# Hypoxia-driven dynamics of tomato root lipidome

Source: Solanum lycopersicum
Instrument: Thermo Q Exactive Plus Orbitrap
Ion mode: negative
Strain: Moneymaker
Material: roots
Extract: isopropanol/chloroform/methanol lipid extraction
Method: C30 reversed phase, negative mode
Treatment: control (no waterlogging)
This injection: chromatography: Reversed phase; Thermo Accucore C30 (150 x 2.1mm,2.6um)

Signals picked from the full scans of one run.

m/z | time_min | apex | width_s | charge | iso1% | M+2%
157.8620 | 0.06 | 3.4e5 | 10 | - | - | -
122.8929 | 0.06 | 2.5e5 | 10 | - | - | -
201.8015 | 0.09 | 2.0e5 | 13 | - | - | -
283.8562 | 0.09 | 2.0e5 | 11 | - | - | -
179.8397 | 0.09 | 1.6e5 | 11 | - | - | -
174.8282 | 0.09 | 1.3e5 | 13 | - | - | -
275.8800 | 0.09 | 9.2e4 | 11 | - | - | -
259.8163 | 0.09 | 7.3e4 | 13 | - | - | -
170.8324 | 0.11 | 5.6e5 | 15 | - | - | -
168.8354 | 0.11 | 3.9e5 | 15 | - | - | -
172.8293 | 0.11 | 2.8e5 | 15 | - | - | -
255.8223 | 0.11 | 2.4e5 | 13 | - | - | -
257.8193 | 0.11 | 2.2e5 | 13 | - | - | -
160.8918 | 0.11 | 1.4e5 | 19 | - | - | -
156.8939 | 0.11 | 1.2e5 | 16 | - | - | -
277.8214 | 0.11 | 6.4e4 | 15 | - | - | -
196.8540 | 0.14 | 9.6e4 | 10 | - | - | -
206.8828 | 0.14 | 8.5e4 | 16 | - | - | -
194.8533 | 0.14 | 7.1e4 | 10 | - | - | -
117.9350 | 0.17 | 3.1e5 | 6 | - | - | -
273.8275 | 0.17 | 1.7e5 | 13 | - | - | -
193.8544 | 0.17 | 7.5e4 | 10 | - | - | -
100.9246 | 0.20 | 3.7e5 | 8 | - | - | -
153.8676 | 0.20 | 1.6e5 | 15 | - | - | -
155.8647 | 0.20 | 9.1e4 | 16 | - | - | -
134.9206 | 0.20 | 8.8e4 | 8 | - | - | -
231.8847 | 0.20 | 7.0e4 | 21 | - | - | -
248.9607 | 0.22 | 2.1e5 | 5 | - | - | -
321.8144 | 0.22 | 9.6e4 | 19 | - | - | -
132.8991 | 0.22 | 7.4e4 | 22 | - | - | -
131.9145 | 0.25 | 3.0e5 | 19 | - | - | -
179.8915 | 0.25 | 2.6e5 | 28 | - | - | -
100.9246 | 0.28 | 4.8e5 | 4 | - | - | -
117.9178 | 0.28 | 3.8e5 | 11 | - | - | -
101.9400 | 0.28 | 2.7e5 | 31 | - | - | -
213.9183 | 0.28 | 2.3e5 | 41 | - | - | -
247.8797 | 0.28 | 1.0e5 | 20 | - | - | -
187.9260 | 0.28 | 8.6e4 | 41 | - | - | -
163.9209 | 0.28 | 8.5e4 | 39 | - | - | -
190.9206 | 0.30 | 1.9e5 | 41 | - | - | -
113.0231 | 0.30 | 1.4e5 | 16 | - | - | -
319.8173 | 0.30 | 1.0e5 | 19 | 1 | 18 | -
115.9595 | 0.30 | 9.7e4 | 32 | - | - | -
210.9160 | 0.30 | 9.4e4 | 37 | - | - | -
150.8885 | 0.30 | 7.8e4 | 18 | - | - | -
169.8627 | 0.30 | 6.0e4 | 19 | - | - | -
293.8700 | 0.32 | 1.2e5 | 20 | 1 | 23 | 38
257.9086 | 0.34 | 5.2e5 | 38 | - | - | -
100.9246 | 0.34 | 4.4e5 | 6 | - | - | -
201.8585 | 0.34 | 9.0e4 | 27 | - | - | -
115.9149 | 0.34 | 8.6e4 | 20 | - | - | -
144.9281 | 0.34 | 7.7e4 | 23 | - | - | -
228.9056 | 0.34 | 6.6e4 | 25 | - | - | -
116.9237 | 0.34 | 5.9e4 | 10 | - | - | -
258.9087 | 0.34 | 5.9e4 | 28 | - | - | -
200.8583 | 0.36 | 3.7e5 | 36 | - | - | -
216.8534 | 0.36 | 1.3e5 | 38 | - | - | -
259.9008 | 0.36 | 1.0e5 | 36 | - | - | -
244.8487 | 0.36 | 9.7e4 | 28 | - | - | -
234.8197 | 0.36 | 6.2e4 | 17 | - | - | -
117.0180 | 0.38 | 4.0e5 | 5 | - | - | -
128.9583 | 0.38 | 1.8e5 | 5 | - | - | -
248.9606 | 0.38 | 1.4e5 | 7 | - | - | -
112.9977 | 0.38 | 1.3e5 | 5 | - | - | -
128.9273 | 0.38 | 9.7e4 | 39 | - | - | -
188.1003 | 0.38 | 8.7e4 | 5 | - | - | -
417.8760 | 0.38 | 6.3e4 | 15 | - | - | -
371.8861 | 0.40 | 8.9e4 | 20 | 1 | 31 | -
119.9307 | 0.40 | 8.8e4 | 40 | - | - | -
133.9224 | 0.43 | 4.7e5 | 21 | - | - | -
258.9010 | 0.43 | 4.5e5 | 36 | - | - | -
303.8987 | 0.43 | 3.6e5 | 36 | 1 | 24 | 9
130.9278 | 0.43 | 2.3e5 | 32 | - | - | -
213.9103 | 0.43 | 1.6e5 | 31 | - | - | -
197.8560 | 0.43 | 7.1e4 | 24 | - | - | -
199.8505 | 0.45 | 4.7e5 | 36 | - | - | -
106.0397 | 0.46 | 1.3e5 | 4 | - | - | -
116.9238 | 0.46 | 6.4e4 | 16 | - | - | -
191.9189 | 0.46 | 5.9e4 | 28 | - | - | -
100.9246 | 0.49 | 4.9e5 | 8 | - | - | -
115.8794 | 0.49 | 1.0e5 | 13 | - | - | -
200.8509 | 0.50 | 1.1e5 | 35 | - | - | -
144.8654 | 0.50 | 7.9e4 | 19 | - | - | -
144.9776 | 0.52 | 6.2e4 | 14 | - | - | -
115.9228 | 0.54 | 9.8e4 | 28 | - | - | -
129.9352 | 0.54 | 9.7e4 | 35 | - | - | -
100.9246 | 0.55 | 4.6e5 | 9 | - | - | -
144.9282 | 0.55 | 8.3e4 | 13 | - | - | -
133.9224 | 0.57 | 4.5e5 | 4 | - | - | -
115.9152 | 0.58 | 9.2e4 | 36 | - | - | -
144.9162 | 0.58 | 7.8e4 | 32 | - | - | -
248.9606 | 0.61 | 1.4e5 | 4 | - | - | -
112.9978 | 0.61 | 6.2e4 | 7 | - | - | -
241.9135 | 0.63 | 1.2e5 | 42 | - | - | -
193.9308 | 0.64 | 7.9e4 | 10 | - | - | -
133.9224 | 0.66 | 4.9e5 | 7 | - | - | -
100.9246 | 0.67 | 4.2e5 | 3 | 1 | 10 | -
174.9255 | 0.70 | 1.6e5 | 39 | 1 | 17 | -
115.8784 | 0.70 | 1.0e5 | 5 | - | - | -
332.8267 | 0.70 | 8.5e4 | 22 | - | - | -
